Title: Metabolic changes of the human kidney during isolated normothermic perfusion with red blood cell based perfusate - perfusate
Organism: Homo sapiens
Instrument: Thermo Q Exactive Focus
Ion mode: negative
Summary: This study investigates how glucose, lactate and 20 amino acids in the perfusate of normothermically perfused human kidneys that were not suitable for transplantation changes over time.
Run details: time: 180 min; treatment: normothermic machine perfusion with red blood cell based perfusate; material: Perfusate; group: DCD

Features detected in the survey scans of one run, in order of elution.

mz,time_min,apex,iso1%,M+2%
135.045,6.08,4.4e4,-,-
119.947,6.09,2.0e5,-,-
89.002,6.09,1.3e5,-,-
145.077,6.11,1.2e5,-,-
89.047,6.12,1.3e5,-,-
89.001,6.12,1.2e5,-,-
129.017,6.13,1.0e5,-,-
118.927,6.14,3.3e4,-,-
92.034,6.17,4.6e4,-,-
89.002,6.21,1.2e5,-,-
89.047,6.21,9.5e4,-,-
147.005,6.21,4.5e4,-,-
92.034,6.22,4.1e4,-,-
89.047,6.23,1.1e5,-,-
126.905,6.24,4.3e4,-,-
132.012,6.26,4.9e4,-,-
92.034,6.28,4.5e4,-,-
92.034,6.32,4.3e4,-,-
89.002,6.44,8.8e4,-,-
89.047,6.45,8.8e4,-,-
173.006,6.45,2.9e4,-,-
89.001,6.53,6.7e4,-,-
151.040,6.56,4.2e4,-,-
333.131,6.58,3.6e4,-,-
176.984,6.58,3.8e4,-,-
111.020,6.60,1.1e5,-,-
89.047,6.62,6.8e4,-,-
171.947,6.63,3.3e4,-,-
127.001,6.63,1.5e5,-,-
89.046,6.65,7.0e4,-,-
89.001,6.65,6.6e4,-,-
201.058,6.72,9.7e4,-,-
245.895,6.73,2.4e5,-,-
89.002,6.77,5.3e4,-,-
89.002,6.84,5.8e4,-,-
89.047,6.87,5.6e4,-,-
119.069,6.87,2.8e4,-,-
89.002,6.96,5.3e4,-,-
89.047,6.98,3.9e4,-,-
89.047,7.03,4.5e4,-,-
89.002,7.12,4.0e4,-,-
248.080,7.18,4.9e4,43,-
89.002,7.22,3.8e4,-,-
89.047,7.26,3.6e4,-,-
276.077,7.29,1.5e5,-,-
278.077,7.29,6.3e4,-,-
163.840,7.30,1.8e5,-,-
119.000,7.30,3.0e4,-,-
89.003,7.31,2.9e4,-,-
167.834,7.32,3.2e4,-,-
165.837,7.33,1.6e5,-,-
89.047,7.34,3.3e4,-,-
74.033,7.34,4.1e4,-,-
297.080,7.38,5.1e4,-,-
237.015,7.42,3.1e4,-,-
71.014,7.44,1.4e5,-,-
457.137,7.44,5.1e4,-,-
284.117,7.44,3.0e4,-,-
107.016,7.45,3.2e4,-,-
187.051,7.48,3.1e4,-,-
71.014,7.50,1.7e5,-,-
143.991,7.51,4.9e4,-,-
373.061,7.51,6.5e4,-,-
382.955,7.51,5.5e4,24,-
129.019,7.52,2.9e4,-,-
119.000,7.55,3.1e4,-,-
164.839,7.56,9.4e4,-,-
319.006,7.56,9.4e4,17,-
166.835,7.56,3.5e4,-,-
71.014,7.56,1.9e5,-,-
127.001,7.57,2.6e5,-,-
190.859,7.58,1.1e5,-,-
140.986,7.58,8.4e4,-,-
105.019,7.60,7.1e4,-,-
119.069,7.60,3.1e4,-,-
304.977,7.61,3.7e4,-,-
332.084,7.61,1.1e5,11,-
226.065,7.64,4.9e4,-,-
296.992,7.64,3.0e4,-,-
232.105,7.66,3.5e4,-,-
345.029,7.66,2.9e4,-,-
346.025,7.68,1.0e5,-,-
321.003,7.71,3.8e4,-,-
119.000,7.71,3.4e4,-,-
283.030,7.72,2.5e5,-,-
417.228,7.74,8.2e4,32,-
104.021,7.74,3.5e4,-,-
192.856,7.76,7.9e4,-,-
286.025,7.76,5.2e4,-,-
217.878,7.76,4.8e4,-,-
125.024,7.78,5.7e4,-,-
282.033,7.81,6.8e4,-,-
264.072,7.82,2.5e5,-,-
381.101,7.82,5.3e4,-,-
223.080,7.82,4.9e4,-,-
105.989,7.83,3.7e4,-,-
366.163,7.84,7.8e4,-,-
178.944,7.84,3.2e4,-,-
374.149,7.84,1.5e5,-,-
448.131,7.86,4.8e4,-,-
205.052,7.86,8.2e4,-,-
214.047,7.86,5.0e4,-,-
547.169,7.87,5.5e4,25,-
119.070,7.87,3.4e4,-,-
102.028,7.87,3.1e4,-,-
244.056,7.87,9.6e4,-,-
124.066,7.87,6.2e4,-,-
360.123,7.88,1.0e5,-,-
167.083,7.88,4.8e4,-,-
267.072,7.89,4.6e4,-,-
463.093,7.89,7.8e4,21,-
158.910,7.89,3.5e4,-,-
276.131,7.89,3.2e4,-,-
105.017,7.90,6.1e4,-,-
276.987,7.90,5.3e4,-,-
403.082,7.90,3.5e4,-,-
321.080,7.91,1.6e5,-,-
241.082,7.91,1.1e5,-,-
261.059,7.91,8.6e4,-,-
186.046,7.92,9.9e4,-,-
92.928,7.92,7.9e4,-,-
98.967,7.92,7.8e4,-,-
162.842,7.92,7.1e4,-,-
167.837,7.92,3.5e4,-,-
224.074,7.93,2.4e5,-,-
164.839,7.93,6.2e4,-,-
116.972,7.93,5.8e4,-,-
373.153,7.93,4.0e4,-,-
125.900,7.93,3.3e4,-,-
162.049,7.93,8.1e4,-,-
287.082,7.93,4.0e4,-,-
243.048,7.95,3.0e4,-,-
270.091,7.95,4.8e4,-,-
221.071,7.96,3.3e4,-,-
185.094,7.96,8.1e4,-,-
131.035,7.97,2.0e5,-,-
153.017,7.97,8.3e4,-,-
247.124,7.98,4.3e4,-,-
245.115,8.00,3.8e4,-,-
125.900,8.01,4.3e4,-,-
144.038,8.02,4.7e4,-,-
159.939,8.03,1.2e5,-,-
149.045,8.03,1.8e5,-,-
133.031,8.03,4.9e4,-,-
138.860,8.03,4.3e4,-,-
161.935,8.04,3.9e4,-,-
142.051,8.04,5.1e4,-,-
119.000,8.04,3.6e4,-,-
335.049,8.06,2.5e5,-,-
251.999,8.06,6.2e4,-,-
125.900,8.06,4.6e4,-,-
347.084,8.07,8.1e4,-,-
266.946,8.07,5.2e4,-,-
182.032,8.08,2.7e5,-,-
230.017,8.08,2.4e5,-,-
166.013,8.08,1.3e5,-,-
123.902,8.08,1.2e5,-,-
168.018,8.08,8.0e4,-,-
120.035,8.09,1.1e5,-,-
147.066,8.09,1.2e5,-,-
85.029,8.09,8.4e4,-,-
218.103,8.10,2.1e5,11,-
281.099,8.10,6.1e4,-,-
147.946,8.10,3.3e4,-,-
349.099,8.11,5.8e4,-,-
123.027,8.11,3.6e4,-,-
72.993,8.13,3.5e4,-,-
114.028,8.14,3.9e4,-,-
125.900,8.15,5.8e4,-,-
173.026,8.15,4.2e4,-,-
255.072,8.15,6.6e4,-,-
152.996,8.16,1.3e5,-,-
271.103,8.16,1.1e5,-,-
156.912,8.16,5.9e4,-,-
263.058,8.17,3.8e4,-,-
125.900,8.18,4.5e4,-,-
119.069,8.18,3.9e4,-,-
466.142,8.19,3.5e4,-,-
160.061,8.20,6.4e4,-,-
323.096,8.21,3.6e4,-,-
153.992,8.22,5.0e4,-,-
119.001,8.22,3.1e4,-,-
266.088,8.23,1.1e5,-,-
135.027,8.23,3.8e4,-,-
116.035,8.23,2.0e5,-,-
361.135,8.23,1.0e5,-,-
296.098,8.24,3.9e4,-,-
229.119,8.26,2.0e5,12,-
326.109,8.27,1.1e5,-,-
242.096,8.27,8.9e4,-,-
376.164,8.27,8.3e4,-,-
207.068,8.27,4.7e4,-,-
259.119,8.27,3.8e4,-,-
328.124,8.28,8.0e4,-,-
292.115,8.28,6.3e4,-,-
130.051,8.28,3.3e4,-,-
308.098,8.32,1.1e5,-,-
278.093,8.32,4.2e4,-,-
265.075,8.32,3.3e4,-,-
163.061,8.32,1.0e5,-,-
